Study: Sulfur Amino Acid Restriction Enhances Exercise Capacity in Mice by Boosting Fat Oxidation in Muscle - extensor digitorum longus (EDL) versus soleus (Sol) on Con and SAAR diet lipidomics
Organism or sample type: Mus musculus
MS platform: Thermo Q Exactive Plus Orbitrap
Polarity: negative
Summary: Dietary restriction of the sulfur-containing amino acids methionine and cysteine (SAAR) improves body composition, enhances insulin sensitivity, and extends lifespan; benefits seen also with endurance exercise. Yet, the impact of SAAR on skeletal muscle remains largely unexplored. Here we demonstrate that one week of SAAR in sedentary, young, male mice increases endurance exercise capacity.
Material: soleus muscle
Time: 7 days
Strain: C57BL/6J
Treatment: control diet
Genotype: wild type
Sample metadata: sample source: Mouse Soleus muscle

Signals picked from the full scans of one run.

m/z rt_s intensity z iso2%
549.562 1020 1.1e6 1 -
529.462 1020 7.6e5 1 -
521.530 1020 4.9e5 1 -
449.436 1020 3.8e5 1 -
891.692 1020 3.8e5 1 -
884.720 1020 2.6e5 1 -
958.792 1020 2.5e5 1 39
874.633 1020 2.2e5 1 -
577.556 1020 1.6e5 - -
860.673 1020 1.4e5 - -
580.568 1020 1.3e5 - -
789.770 1022 4.5e5 1 -
664.626 1022 3.7e5 1 -
639.631 1022 2.8e5 1 -
850.633 1022 2.7e5 1 -
916.700 1022 2.3e5 - -
706.052 1022 2.2e5 - -
941.711 1022 2.1e5 1 -
735.397 1022 1.4e5 1 -
804.449 1024 9.7e5 1 12
987.750 1024 3.6e5 1 -
657.524 1024 2.3e5 1 -
752.676 1024 1.6e5 1 -
829.801 1026 3.0e5 1 24
723.480 1026 2.0e5 - -
460.330 1026 1.9e5 - -
301.217 1026 1.5e5 - -
890.683 1026 1.3e5 - -
917.708 1027 1.1e6 1 -
731.584 1027 5.4e5 1 -
690.642 1027 5.2e5 1 -
747.479 1027 3.9e5 2 -
559.452 1027 3.3e5 1 -
914.731 1027 3.0e5 1 -
901.742 1027 2.5e5 1 -
814.634 1027 1.4e5 - -
893.664 1027 1.3e5 1 73
726.663 1029 8.4e5 1 -
711.558 1029 4.7e5 1 -
729.713 1029 2.3e5 1 -
702.618 1029 1.9e5 - -
732.654 1029 1.7e5 - -
707.585 1030 1.2e6 1 -
575.578 1030 2.7e5 1 -
784.625 1030 2.1e5 1 -
723.982 1030 2.0e5 - -
573.468 1032 5.7e5 1 -
738.663 1032 2.9e5 - -
653.470 1032 2.3e5 1 -
937.735 1032 2.3e5 1 -
967.722 1032 2.3e5 1 -
770.364 1033 7.3e5 1 39
995.789 1033 2.1e5 - -
904.699 1033 1.8e5 1 -
894.370 1033 1.5e5 - -
890.858 1034 1.3e5 - -
990.628 1034 1.2e5 - -
679.637 1036 3.4e5 1 -
822.757 1036 2.1e5 1 -
298.943 1036 1.8e5 - -
713.571 1036 1.3e5 - -
720.652 1037 9.4e5 1 14
963.750 1037 5.3e5 1 88
597.583 1037 1.8e5 1 -
996.790 1037 1.6e5 - -
681.677 1038 2.3e5 1 -
615.550 1038 1.9e5 - -
731.729 1038 1.7e5 1 -
589.593 1038 1.3e5 - -
906.671 1040 2.5e5 1 42
678.642 1040 2.2e5 - -
919.680 1040 2.2e5 1 -
745.744 1040 1.5e5 1 -
463.452 1040 1.4e5 - -
887.642 1041 3.6e5 1 -
733.600 1041 2.0e5 - -
809.611 1043 6.8e5 1 -
893.709 1043 5.6e5 1 19
827.620 1043 4.2e5 - -
697.565 1043 1.8e5 - -
863.595 1043 1.5e5 - -
828.651 1044 1.0e6 1 16
989.766 1044 4.7e5 1 25
773.671 1045 1.7e5 - -
770.689 1045 1.6e5 - -
741.616 1047 9.5e5 - -
746.641 1047 5.4e5 1 -
697.655 1047 2.0e5 - -
972.710 1047 1.6e5 - -
783.699 1047 1.6e5 - -
666.641 1048 9.8e5 1 -
787.658 1048 5.5e5 - -
757.611 1048 4.6e5 - -
724.487 1048 4.1e5 2 -
707.668 1048 3.8e5 - -
748.486 1048 3.7e5 2 -
945.695 1048 3.0e5 1 -
927.729 1048 1.6e5 - -
793.656 1048 1.3e5 - -
752.677 1048 1.3e5 - -
577.593 1050 9.3e5 1 -
565.521 1050 3.0e5 1 -
738.663 1050 1.3e5 - -
877.713 1050 1.3e5 1 -
725.670 1051 3.9e5 - -
895.680 1051 3.8e5 1 48
708.047 1051 3.3e5 - -
960.805 1051 2.6e5 1 -
974.822 1051 2.3e5 1 -
904.873 1051 1.9e5 1 -
737.495 1051 1.5e5 - -
692.657 1052 1.1e6 1 10
808.613 1052 7.1e5 - -
946.792 1052 1.8e5 - -
988.838 1052 1.8e5 1 -
760.313 1052 1.7e5 - -
932.905 1052 1.7e5 - -
735.398 1052 1.6e5 1 -
914.784 1052 1.4e5 1 -
789.648 1052 1.4e5 - -
734.669 1054 4.3e5 - -
831.817 1054 3.8e5 1 -
778.617 1054 2.3e5 - -
790.613 1054 1.4e5 - -
659.539 1055 2.1e5 - -
953.745 1055 1.9e5 1 -
811.622 1055 1.7e5 1 -
894.815 1055 1.4e5 - -
605.588 1055 1.3e5 - -
903.729 1057 3.0e5 1 -
788.661 1057 2.8e5 - -
822.641 1058 5.1e5 1 -
563.577 1058 3.9e5 1 -
725.493 1058 3.8e5 2 -
758.960 1058 2.4e5 - -
871.848 1058 2.0e5 1 -
742.985 1058 1.3e5 - -
921.695 1059 9.6e5 1 -
832.480 1059 7.8e5 1 12
709.601 1059 3.1e5 1 -
645.561 1059 2.2e5 - -
737.997 1059 1.4e5 2 -
757.647 1059 1.3e5 - -
771.662 1061 9.2e5 1 -
477.468 1061 7.3e5 1 -
895.724 1061 2.8e5 1 -
696.633 1061 1.7e5 - -
879.729 1062 2.5e5 1 -
749.996 1062 1.5e5 - -
780.709 1062 1.5e5 - -
845.833 1062 1.4e5 - -
751.692 1062 1.4e5 - -
712.675 1062 1.3e5 - -
754.694 1064 4.3e5 1 -
752.678 1064 1.2e5 - -
974.727 1065 6.4e5 1 -
929.745 1065 4.6e5 1 -
680.659 1065 4.4e5 - -
998.768 1065 2.9e5 - -
905.700 1065 1.9e5 1 -
726.499 1065 1.7e5 - -
750.563 1065 1.4e5 - -
801.807 1066 8.0e5 1 19
591.609 1066 6.5e5 1 -
864.804 1066 2.9e5 1 -
749.492 1066 2.2e5 - -
617.625 1066 1.9e5 1 -
837.785 1066 1.7e5 1 -
967.766 1066 1.5e5 - -
726.561 1068 5.4e5 1 -
698.625 1068 3.1e5 - -
725.642 1068 2.5e5 - -
662.644 1068 2.0e5 - -
825.413 1069 1.1e6 1 13
798.395 1069 4.3e5 1 35
881.701 1069 1.9e5 - -
683.594 1069 1.9e5 - -
787.791 1071 1.3e5 - -
905.745 1072 4.7e5 1 -
955.761 1072 4.4e5 1 -
958.740 1072 2.0e5 - -
897.696 1073 4.6e5 1 54
959.751 1073 2.2e5 1 -
882.705 1073 1.5e5 - -
708.675 1073 1.3e5 - -
639.630 1076 3.0e5 1 -
798.720 1076 1.9e5 - -
298.943 1076 1.6e5 - -
729.615 1078 2.3e5 - -
491.484 1078 2.2e5 - -
758.976 1078 1.5e5 - -
768.711 1079 2.4e5 - -
873.865 1080 2.4e5 1 -
780.596 1080 1.7e5 - -
694.673 1082 9.5e5 1 -
657.597 1082 2.0e5 - -
908.720 1082 1.8e5 - -
736.683 1083 1.0e6 1 -
976.742 1083 5.8e5 1 -
792.631 1083 2.8e5 1 -
913.896 1083 1.8e5 1 -
939.850 1083 1.4e5 - -
619.641 1084 8.3e5 1 10
931.760 1084 5.7e5 1 -
881.745 1084 1.6e5 1 -
744.279 1084 1.2e5 - -
923.756 1086 4.5e5 1 -
832.741 1086 1.3e5 - -
711.616 1087 1.6e5 - -
879.728 1087 1.3e5 - -
907.715 1089 2.5e5 - -
718.315 1089 1.8e5 - -
907.761 1090 6.0e5 1 18
808.742 1090 1.3e5 - -
957.776 1091 5.7e5 1 -
860.513 1091 4.3e5 1 -
782.724 1091 4.0e5 1 -
981.859 1091 3.6e5 1 -
605.624 1091 3.1e5 1 -
883.717 1091 2.9e5 1 55
934.736 1091 2.7e5 1 -
760.280 1091 1.7e5 - -
999.782 1091 1.7e5 - -
930.704 1091 1.5e5 - -
950.775 1093 6.1e5 1 -
738.699 1093 5.0e5 - -
997.764 1093 4.7e5 - -
933.731 1093 2.5e5 - -
839.619 1094 1.2e6 - -
422.230 1094 8.4e5 1 -
505.499 1094 7.2e5 1 -
933.776 1094 5.9e5 1 -
843.854 1094 4.5e5 1 -
353.201 1094 3.0e5 - -
936.752 1094 2.8e5 - -
906.851 1094 2.8e5 1 -
747.480 1094 2.7e5 2 -
926.731 1094 2.7e5 1 46
879.832 1094 2.1e5 1 -
797.382 1094 2.1e5 - -
723.480 1094 1.9e5 - -
993.788 1094 1.7e5 - -
929.700 1094 1.5e5 - -
819.650 1094 1.4e5 - -
737.498 1094 1.3e5 2 -
697.534 1096 6.4e5 1 -
909.732 1096 4.5e5 1 -
778.594 1096 4.5e5 1 -
906.705 1096 1.5e5 - -
515.460 1096 1.3e5 - -
734.571 1096 1.3e5 - -
340.203 1097 5.2e5 - -
724.487 1097 3.1e5 2 -
682.637 1097 2.0e5 1 -
978.756 1097 2.0e5 1 -
981.772 1097 1.7e5 1 -
323.190 1097 1.4e5 - -
765.610 1098 5.0e5 1 -
952.739 1098 4.2e5 1 41
748.486 1098 3.3e5 2 -
977.796 1098 2.6e5 - -
995.789 1098 2.0e5 - -
321.211 1098 1.5e5 - -
337.206 1098 1.5e5 - -
655.617 1098 1.3e5 - -
826.425 1100 5.2e5 1 40
625.450 1100 4.3e5 1 -
959.791 1100 3.2e5 1 -
683.596 1100 2.3e5 - -
686.570 1100 2.1e5 - -
950.433 1100 1.7e5 - -
905.701 1100 1.7e5 - -
662.913 1100 1.6e5 - -
760.311 1100 1.5e5 - -
976.790 1104 5.5e5 - -
915.912 1104 2.1e5 1 -
667.662 1105 1.8e5 1 -
932.720 1105 1.7e5 - -
796.740 1107 2.0e5 1 -
681.678 1108 2.8e5 1 -
834.758 1108 1.6e5 - -
752.717 1108 1.5e5 - -
590.287 1110 2.1e5 - -
989.922 1110 1.7e5 1 -
758.972 1110 1.6e5 - -
860.772 1112 1.9e5 - -
764.714 1112 1.5e5 - -
760.309 1112 1.4e5 - -
737.704 1112 1.3e5 - -
665.501 1114 1.2e6 1 15
935.792 1114 4.7e5 1 -
883.716 1114 1.7e5 1 -
836.774 1114 1.3e5 1 -
911.748 1115 2.8e5 1 53
635.563 1115 1.4e5 - -
829.590 1117 3.5e5 1 37
934.786 1117 2.8e5 - -
377.086 1117 2.5e5 - -
762.510 1117 2.4e5 - -
938.766 1117 1.8e5 1 -
639.465 1118 9.3e5 1 11
661.687 1118 5.8e5 1 -
961.807 1118 2.0e5 1 -
648.675 1118 1.8e5 - -
937.760 1118 1.7e5 - -
633.656 1119 5.2e5 1 -
885.901 1119 3.7e5 1 -
810.757 1119 2.6e5 1 -
699.646 1119 1.3e5 - -
766.730 1121 3.3e5 1 -
647.672 1122 3.3e5 - -
888.543 1122 2.7e5 1 -
396.146 1122 1.4e5 - -
675.703 1124 4.1e5 - -
298.943 1124 1.3e5 - -
507.515 1125 9.9e5 1 -
725.565 1125 7.8e5 1 13
533.530 1125 2.4e5 - -
760.291 1125 1.6e5 - -
881.475 1128 1.0e6 1 15
854.457 1128 3.5e5 1 38
957.959 1128 1.7e5 1 -
978.465 1128 1.4e5 - -
790.632 1129 1.9e5 - -
469.284 1129 1.5e5 - -
862.788 1131 2.2e5 1 -
739.520 1132 2.2e5 1 -
995.787 1132 1.4e5 - -
780.747 1133 1.6e5 1 -
724.726 1133 1.4e5 - -
777.617 1133 1.4e5 - -
653.481 1135 8.9e5 1 -
468.282 1135 3.2e5 - -
463.284 1135 2.9e5 1 -
833.642 1135 2.3e5 1 -
888.803 1135 1.5e5 - -
710.712 1135 1.4e5 - -
535.546 1136 5.5e5 - -
723.724 1137 2.8e5 - -
490.302 1137 2.3e5 - -
795.592 1137 1.5e5 1 -
410.162 1139 1.3e5 - -
869.725 1140 1.6e5 1 -
859.656 1142 5.5e5 1 40
413.155 1142 3.1e5 - -
453.205 1142 2.5e5 - -
927.948 1142 2.5e5 1 -
709.709 1142 1.9e5 - -
455.166 1142 1.4e5 - -
741.692 1142 1.3e5 - -
838.789 1143 1.3e5 - -
693.531 1144 9.3e5 1 14
718.575 1144 5.2e5 - -
676.707 1144 2.4e5 - -
501.206 1144 2.2e5 - -
794.762 1144 2.0e5 - -
883.660 1144 1.8e5 1 -
411.158 1146 9.8e5 1 -
298.157 1146 3.1e5 - -
916.573 1146 1.2e5 - -
689.719 1147 2.8e5 1 -
536.549 1147 2.3e5 - -
809.644 1147 1.4e5 - -
549.562 1149 9.4e5 1 10
667.496 1149 5.9e5 1 -
909.675 1149 5.1e5 1 -
959.691 1149 1.5e5 - -
835.660 1150 6.9e5 1 39
441.265 1151 1.7e5 - -
721.586 1153 9.8e5 - -
983.876 1153 2.1e5 - -
806.364 1153 1.9e5 1 -
751.756 1153 1.8e5 1 -
989.757 1153 1.3e5 1 -
703.735 1154 5.0e5 1 -
909.506 1154 4.1e5 1 -
938.709 1154 3.9e5 - -
845.725 1154 2.8e5 1 -
718.753 1154 1.9e5 - -
626.549 1154 1.4e5 - -
935.691 1156 6.4e5 1 -
765.771 1156 1.9e5 1 -
804.367 1157 2.8e5 1 -
871.740 1158 4.8e5 1 -
598.517 1158 2.1e5 - -
885.720 1158 1.4e5 - -
935.737 1158 1.3e5 - -
691.556 1160 4.7e5 1 31
722.588 1160 4.4e5 - -
717.750 1160 3.6e5 - -
699.620 1161 6.8e5 1 -
719.617 1161 1.7e5 - -
969.995 1161 1.4e5 - -
368.242 1161 1.4e5 - -
731.612 1161 1.3e5 - -
961.706 1163 5.1e5 1 58
897.756 1163 1.9e5 1 -
681.512 1163 1.4e5 - -
563.578 1164 4.2e5 1 -
989.803 1164 1.9e5 1 -
